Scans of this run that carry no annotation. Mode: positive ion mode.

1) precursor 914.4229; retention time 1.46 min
<peaks>
- 129.1023 = 0.21
- 169.0970 = 0.17
- 230.1140 = 1.00
- 297.1563 = 0.37
- 301.1512 = 0.63
- 325.1512 = 0.63
- 343.1615 = 0.40
- 396.1884 = 0.44
- 414.1985 = 0.16
- 497.1992 = 0.32
- 515.2109 = 0.28
- 541.2261 = 0.19
- 568.2361 = 0.19
- 569.2562 = 0.23
- 586.2465 = 0.35
- 586.2853 = 0.24
- 596.2706 = 0.22
- 614.2776 = 0.17
- 640.2941 = 0.18
- 657.3210 = 0.39
- 667.3049 = 0.50
- 685.3160 = 0.32
</peaks>

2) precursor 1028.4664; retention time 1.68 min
<peaks>
- 186.1241 = 0.17
- 214.1192 = 0.19
- 230.1139 = 1.00
- 297.1563 = 0.22
- 301.1506 = 0.41
- 325.1523 = 0.27
- 440.1783 = 0.15
- 487.2145 = 0.15
- 497.2000 = 0.15
- 515.2100 = 0.15
- 569.2565 = 0.14
- 612.2266 = 0.17
- 629.2532 = 0.14
- 683.2584 = 0.13
- 693.2869 = 0.31
- 700.3273 = 0.16
- 711.2960 = 0.42
- 728.3231 = 0.29
- 764.3223 = 0.32
- 781.3464 = 0.23
- 782.3333 = 0.53
- 799.3584 = 0.31
</peaks>

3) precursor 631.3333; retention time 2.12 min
<peaks>
- 129.1024 = 0.29
- 171.1132 = 0.46
- 181.0975 = 0.31
- 187.1445 = 0.43
- 197.1288 = 0.20
- 199.1081 = 0.97
- 201.0873 = 0.61
- 215.1395 = 0.52
- 219.0983 = 0.19
- 243.1344 = 0.42
- 247.1115 = 0.22
- 256.1295 = 0.21
- 282.1454 = 1.00
- 300.1562 = 0.61
- 367.2346 = 0.18
- 377.2192 = 0.29
- 385.2456 = 0.38
- 395.2302 = 0.63
- 413.2405 = 0.46
- 524.2737 = 0.23
- 542.2830 = 0.35
- 631.3330 = 0.36
</peaks>

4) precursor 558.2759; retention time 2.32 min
<peaks>
- 102.0553 = 0.05
- 110.0716 = 0.05
- 116.0708 = 0.05
- 120.0809 = 0.03
- 128.0709 = 0.04
- 129.1025 = 0.11
- 136.0760 = 0.03
- 148.0607 = 0.03
- 183.0768 = 0.11
- 183.1497 = 0.03
- 187.0716 = 0.14
- 197.1290 = 0.03
- 201.0874 = 0.04
- 211.1082 = 0.03
- 215.1393 = 0.03
- 227.1029 = 0.02
- 229.1552 = 0.11
- 243.1347 = 0.03
- 245.1137 = 1.00
- 246.1178 = 0.05
- 286.1765 = 0.06
- 300.1563 = 0.02
</peaks>

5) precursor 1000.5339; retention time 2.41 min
<peaks>
- 129.1024 = 0.29
- 199.1080 = 0.14
- 227.1030 = 0.53
- 230.1140 = 0.30
- 239.1505 = 0.20
- 240.1347 = 0.30
- 303.2032 = 0.54
- 310.1404 = 0.40
- 328.1508 = 0.43
- 345.1772 = 0.16
- 358.2089 = 0.17
- 414.2353 = 0.13
- 438.1991 = 0.38
- 456.2094 = 0.69
- 532.3098 = 0.25
- 566.2935 = 0.13
- 584.3047 = 0.84
- 641.3249 = 0.12
- 740.3947 = 0.16
- 758.4051 = 1.00
- 759.4065 = 0.15
- 1000.5322 = 1.00
</peaks>

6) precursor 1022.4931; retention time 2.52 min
<peaks>
- 283.1412 = 0.02
- 378.2158 = 0.01
- 397.1833 = 0.02
- 415.1950 = 0.02
- 440.2278 = 0.01
- 495.1837 = 0.01
- 512.2105 = 0.12
- 513.2150 = 0.02
- 592.2396 = 0.01
- 777.3171 = 0.02
- 782.4186 = 0.02
- 794.3441 = 0.03
- 879.4304 = 0.03
- 880.4397 = 0.01
- 890.4001 = 0.01
- 907.4277 = 0.03
- 908.4316 = 0.01
- 925.4386 = 0.08
- 926.4407 = 0.02
- 1004.4819 = 0.01
- 1005.4669 = 0.02
- 1022.4919 = 1.00
</peaks>

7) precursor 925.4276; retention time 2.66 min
<peaks>
- 102.0551 = 0.04
- 129.1022 = 0.05
- 155.0817 = 0.05
- 197.1287 = 0.04
- 213.1235 = 0.08
- 225.1238 = 0.07
- 240.0984 = 0.14
- 245.1134 = 0.05
- 257.1612 = 0.04
- 258.1090 = 0.11
- 285.1561 = 0.05
- 288.1194 = 0.33
- 298.1046 = 0.10
- 315.1305 = 0.11
- 354.1646 = 0.11
- 464.2135 = 0.05
- 482.2252 = 0.17
- 521.2355 = 0.04
- 522.2191 = 0.07
- 539.2467 = 1.00
- 540.2493 = 0.10
- 610.3187 = 0.05
</peaks>

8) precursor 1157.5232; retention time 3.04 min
<peaks>
- 256.1449 = 0.11
- 283.1406 = 0.11
- 284.1247 = 0.06
- 284.1402 = 0.26
- 341.1614 = 0.12
- 368.2302 = 0.05
- 381.1411 = 0.06
- 396.2251 = 0.13
- 398.1679 = 0.25
- 410.1838 = 0.05
- 428.1938 = 0.10
- 483.2567 = 0.07
- 494.2249 = 0.07
- 497.2151 = 0.06
- 511.2520 = 0.32
- 515.2256 = 0.05
- 550.2271 = 0.07
- 629.2686 = 0.08
- 630.2532 = 0.16
- 647.2798 = 1.00
- 648.2831 = 0.12
- 760.3637 = 0.07
</peaks>

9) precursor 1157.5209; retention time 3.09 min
<peaks>
- 228.1344 = 0.05
- 256.1453 = 0.12
- 283.1403 = 0.16
- 284.1242 = 0.09
- 284.1399 = 0.28
- 341.1611 = 0.17
- 364.1472 = 0.06
- 396.2243 = 0.13
- 398.1679 = 0.28
- 410.1830 = 0.06
- 428.1935 = 0.10
- 483.2571 = 0.08
- 493.2435 = 0.05
- 494.2240 = 0.06
- 511.2515 = 0.29
- 515.2246 = 0.07
- 550.2267 = 0.08
- 629.2681 = 0.07
- 630.2518 = 0.16
- 647.2795 = 1.00
- 648.2817 = 0.14
- 760.3605 = 0.06
</peaks>

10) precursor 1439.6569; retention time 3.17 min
<peaks>
- 159.9628 = 0.05
- 174.8796 = 0.02
- 216.9076 = 0.02
- 283.1424 = 0.03
- 344.1830 = 0.04
- 397.1860 = 0.03
- 440.2280 = 0.06
- 448.9277 = 0.02
- 466.2385 = 0.02
- 512.2104 = 0.19
- 533.2387 = 0.06
- 554.4897 = 0.03
- 657.3524 = 0.03
- 660.3463 = 0.03
- 871.1273 = 0.03
- 931.0148 = 0.02
- 1439.6572 = 1.00
</peaks>

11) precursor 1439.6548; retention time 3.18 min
<peaks>
- 159.9567 = 0.04
- 159.9628 = 0.05
- 218.7896 = 0.02
- 294.1008 = 0.02
- 440.2272 = 0.05
- 443.7283 = 0.03
- 446.1689 = 0.02
- 512.2115 = 0.15
- 533.2367 = 0.05
- 659.3461 = 0.03
- 697.3293 = 0.03
- 794.3524 = 0.02
- 818.1819 = 0.03
- 848.8510 = 0.02
- 879.4450 = 0.03
- 940.2690 = 0.03
- 944.3574 = 0.02
- 1010.9105 = 0.02
- 1243.3745 = 0.03
- 1265.4736 = 0.03
- 1421.6289 = 0.03
- 1439.6564 = 1.00
</peaks>

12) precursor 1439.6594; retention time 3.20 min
<peaks>
- 128.0952 = 0.03
- 159.9561 = 0.04
- 357.0397 = 0.04
- 397.1851 = 0.04
- 440.2254 = 0.05
- 481.4650 = 0.04
- 512.2111 = 0.15
- 683.3887 = 0.05
- 742.0346 = 0.05
- 758.4709 = 0.05
- 771.7144 = 0.04
- 830.9209 = 0.05
- 877.0314 = 0.05
- 1066.9077 = 0.04
- 1105.5658 = 0.05
- 1245.4956 = 0.05
- 1254.6412 = 0.04
- 1352.6250 = 0.06
- 1439.6569 = 1.00
</peaks>

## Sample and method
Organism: Streptomyces sp.
Mass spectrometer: Q Exactive
Medium: ISP-2 agar
Extract: methanol
Material: culture extract
Method: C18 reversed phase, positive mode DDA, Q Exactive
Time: 14 days
Study: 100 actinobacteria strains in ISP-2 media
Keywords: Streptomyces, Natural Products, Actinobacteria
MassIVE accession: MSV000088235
